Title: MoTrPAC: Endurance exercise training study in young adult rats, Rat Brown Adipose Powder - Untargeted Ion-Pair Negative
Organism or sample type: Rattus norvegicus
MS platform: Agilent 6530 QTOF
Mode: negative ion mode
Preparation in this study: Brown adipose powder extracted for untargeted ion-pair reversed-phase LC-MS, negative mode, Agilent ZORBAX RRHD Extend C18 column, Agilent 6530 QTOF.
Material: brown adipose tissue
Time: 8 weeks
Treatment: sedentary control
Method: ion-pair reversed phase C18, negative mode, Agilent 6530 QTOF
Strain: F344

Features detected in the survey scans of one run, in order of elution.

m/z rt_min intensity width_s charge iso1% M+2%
528.984 6.85 2.2e3 6 - - -
218.981 6.86 7.9e3 7 - - -
185.043 6.86 6.9e3 7 - - -
387.058 6.86 6.7e3 4 - - -
300.985 6.86 4.2e3 6 - - -
426.076 6.86 3.6e3 5 - - -
220.978 6.86 3.4e3 8 - - -
349.040 6.86 2.8e3 4 - - -
376.977 6.86 2.4e3 7 - - -
115.921 6.88 5.9e3 19 - - -
346.057 6.88 5.1e3 6 - - -
382.987 6.88 3.2e3 7 - - -
448.069 6.88 2.8e3 5 - - -
672.086 6.88 2.7e3 5 - - -
454.089 6.88 2.5e3 4 - - -
999.922 6.88 2.1e3 4 - - -
132.924 6.90 1.0e4 19 - - -
189.041 6.90 9.1e3 6 - - -
178.844 6.90 8.4e3 6 - - -
432.980 6.90 7.0e3 20 - - -
180.842 6.90 6.9e3 6 - - -
522.053 6.90 4.7e3 6 - - -
272.089 6.90 3.6e3 5 - - -
388.002 6.90 3.5e3 4 - - -
160.843 6.90 3.2e3 4 - - -
141.915 6.90 2.6e3 4 - - -
508.029 6.90 2.5e3 4 - - -
598.044 6.90 2.4e3 6 - - -
143.912 6.90 2.3e3 4 - - -
467.019 6.90 2.2e3 7 - - -
274.913 6.90 2.2e3 4 - - -
629.117 6.90 2.1e3 4 - - -
404.044 6.91 8.5e3 6 - - -
406.004 6.91 5.8e3 7 - - -
426.032 6.91 4.7e3 6 - - -
385.024 6.91 4.5e3 8 - - -
486.045 6.91 4.5e3 5 - - -
360.013 6.91 3.7e3 5 - - -
494.044 6.91 3.6e3 9 - - -
607.133 6.91 3.6e3 5 - - -
399.975 6.91 3.4e3 8 - - -
635.143 6.91 3.1e3 5 - - -
410.061 6.91 2.9e3 9 - - -
301.972 6.91 2.8e3 11 - - -
473.101 6.91 2.7e3 4 - - -
391.053 6.91 2.2e3 5 - - -
129.020 6.91 2.1e3 9 - - -
448.015 6.91 2.1e3 4 - - -
520.987 6.91 2.1e3 7 - - -
382.052 6.93 6.9e3 7 - - -
191.020 6.93 5.2e3 6 - - -
255.984 6.93 4.4e3 15 - - -
438.992 6.93 4.0e3 5 - - -
350.042 6.93 3.4e3 6 - - -
382.012 6.93 2.4e3 20 - - -
410.929 6.93 2.2e3 6 - - -
413.035 6.93 2.2e3 4 - - -
495.081 6.93 2.2e3 7 - - -
427.985 6.93 2.2e3 5 - - -
420.008 6.95 2.1e3 9 - - -
318.976 6.96 2.9e3 7 - - -
198.919 6.96 2.7e3 10 - - -
569.204 6.96 2.3e3 4 - - -
290.959 6.98 8.7e3 9 - - -
288.120 6.98 7.8e3 6 - - -
366.027 6.98 5.8e3 6 - - -
296.973 6.98 5.0e3 10 - - -
304.982 6.98 4.9e3 5 - - -
99.926 6.98 3.9e3 19 - - -
310.102 6.98 3.0e3 6 - - -
378.977 6.98 2.9e3 13 - - -
482.984 6.98 2.8e3 6 - - -
392.929 6.98 2.5e3 10 - - -
424.937 6.98 2.3e3 8 - - -
434.024 6.98 2.1e3 6 - - -
110.985 7.00 5.3e3 8 - - -
390.932 7.00 3.5e3 18 - - -
472.936 7.00 3.0e3 16 - - -
446.098 7.00 2.7e3 7 - - -
192.988 7.00 2.3e3 12 - - -
388.932 7.00 2.2e3 24 - - -
454.960 7.01 3.4e3 11 - - -
536.962 7.01 2.8e3 11 - - -
402.964 7.01 2.4e3 11 - - -
448.947 7.01 2.2e3 9 - - -
372.961 7.03 6.0e3 9 - - -
454.965 7.03 3.8e3 8 - - -
514.983 7.05 3.9e3 16 - - -
236.948 7.05 3.3e3 15 - - -
517.957 7.05 2.4e3 17 - - -
472.930 7.05 2.2e3 8 - - -
398.982 7.06 9.0e3 17 - - -
316.979 7.06 7.7e3 18 - - -
229.012 7.06 6.6e3 11 - - -
368.153 7.06 2.9e3 15 - - -
401.023 7.06 2.5e3 5 - - -
483.965 7.06 2.1e3 11 - - -
334.978 7.08 3.9e3 16 - - -
176.988 7.08 3.8e3 13 - - -
311.015 7.08 3.7e3 9 - - -
522.962 7.08 3.5e3 9 - - -
131.944 7.08 3.2e3 18 - - -
313.989 7.08 3.1e3 10 - - -
362.982 7.08 2.2e3 6 - - -
353.953 7.08 2.2e3 14 - - -
604.965 7.08 2.1e3 9 - - -
463.012 7.10 7.8e3 15 1 25 -
387.025 7.10 7.2e3 15 - - -
480.985 7.10 7.0e3 16 - - -
440.961 7.10 5.0e3 10 - - -
100.934 7.10 4.9e3 19 - - -
580.985 7.10 4.3e3 11 1 23 -
223.019 7.10 3.3e3 16 - - -
382.983 7.10 2.5e3 13 - - -
507.975 7.10 2.4e3 15 - - -
546.990 7.10 2.3e3 9 - - -
364.959 7.10 2.3e3 16 - - -
442.973 7.10 2.2e3 14 - - -
505.001 7.11 1.0e4 13 1 18 -
498.984 7.11 8.2e3 15 1 25 -
276.941 7.11 6.9e3 17 - - -
143.992 7.11 5.6e3 12 - - -
516.954 7.11 5.4e3 12 - - -
219.978 7.11 4.9e3 15 - - -
416.980 7.11 4.8e3 15 - - -
474.967 7.11 4.4e3 17 - - -
434.950 7.11 4.0e3 16 - - -
587.004 7.11 3.9e3 11 - - -
556.972 7.11 3.8e3 17 - - -
482.977 7.11 3.5e3 5 - - -
598.957 7.11 3.3e3 13 1 46 -
469.028 7.11 3.2e3 9 - - -
540.967 7.11 2.9e3 8 - - -
242.965 7.11 2.8e3 13 - - -
408.982 7.11 2.7e3 7 - - -
258.991 7.11 2.5e3 13 - - -
446.963 7.11 2.4e3 10 - - -
458.924 7.11 2.2e3 11 - - -
622.974 7.11 2.1e3 11 - - -
511.016 7.11 2.1e3 10 - - -
383.985 7.11 2.1e3 11 - - -
305.023 7.13 7.9e3 15 - - -
358.946 7.13 6.2e3 15 - - -
282.957 7.13 5.7e3 12 - - -
347.012 7.13 4.3e3 8 - - -
425.972 7.13 3.4e3 8 - - -
117.929 7.13 2.8e3 19 - - -
476.960 7.13 2.5e3 6 - - -
352.947 7.13 2.5e3 14 - - -
243.027 7.13 2.4e3 6 - - -
343.968 7.13 2.2e3 13 - - -
178.017 7.16 2.6e3 6 - - -
892.121 7.20 7.9e3 7 1 44 -
774.098 7.20 6.4e3 8 - - -
982.152 7.20 2.7e3 7 - - -
408.012 7.21 3.0e3 8 - - -
681.078 7.21 2.6e3 7 - - -
1012.630 7.23 9.1e3 6 2 111 -
576.031 7.23 8.6e3 9 - - -
943.622 7.23 2.6e3 7 2 72 -
698.079 7.25 9.5e3 10 1 31 45
673.094 7.25 5.8e3 9 2 63 -
1006.152 7.25 5.6e3 9 - - -
603.049 7.25 4.8e3 9 1 19 -
578.027 7.25 3.7e3 10 - - -
655.995 7.25 3.6e3 10 - - -
922.132 7.25 3.4e3 10 1 43 -
952.110 7.25 2.8e3 6 2 61 -
960.594 7.25 2.5e3 6 - - -
782.061 7.26 9.1e3 11 1 32 11
638.024 7.26 7.8e3 10 1 26 -
954.614 7.26 6.7e3 9 2 88 -
1023.622 7.26 4.9e3 5 2 92 -
962.595 7.26 4.6e3 8 2 68 -
820.091 7.26 4.3e3 9 1 28 -
1064.628 7.26 4.1e3 10 2 86 -
559.029 7.26 3.7e3 8 2 43 -
856.098 7.26 3.4e3 11 - - -
270.934 7.26 3.2e3 6 - - -
778.042 7.26 3.2e3 12 - - -
1086.138 7.26 3.2e3 12 - - -
319.044 7.26 3.1e3 11 - - -
620.052 7.26 3.1e3 9 2 41 -
842.074 7.26 2.9e3 6 - - -
965.605 7.26 2.8e3 4 2 70 -
973.591 7.26 2.5e3 5 - - -
800.026 7.26 2.5e3 7 1 52 -
551.042 7.26 2.4e3 10 - - -
730.088 7.26 2.4e3 8 - - -
1026.626 7.26 2.4e3 6 2 108 -
718.021 7.26 2.3e3 9 - - -
904.583 7.26 2.2e3 7 2 82 -
726.042 7.28 7.0e3 5 1 25 -
802.028 7.28 4.5e3 14 1 41 -
826.108 7.28 2.8e3 10 - - -
804.044 7.28 2.7e3 11 1 54 -
766.087 7.28 2.6e3 10 1 39 -
902.092 7.28 2.3e3 9 - - -
119.948 7.30 4.0e3 15 - - -
350.979 7.30 3.0e3 16 - - -
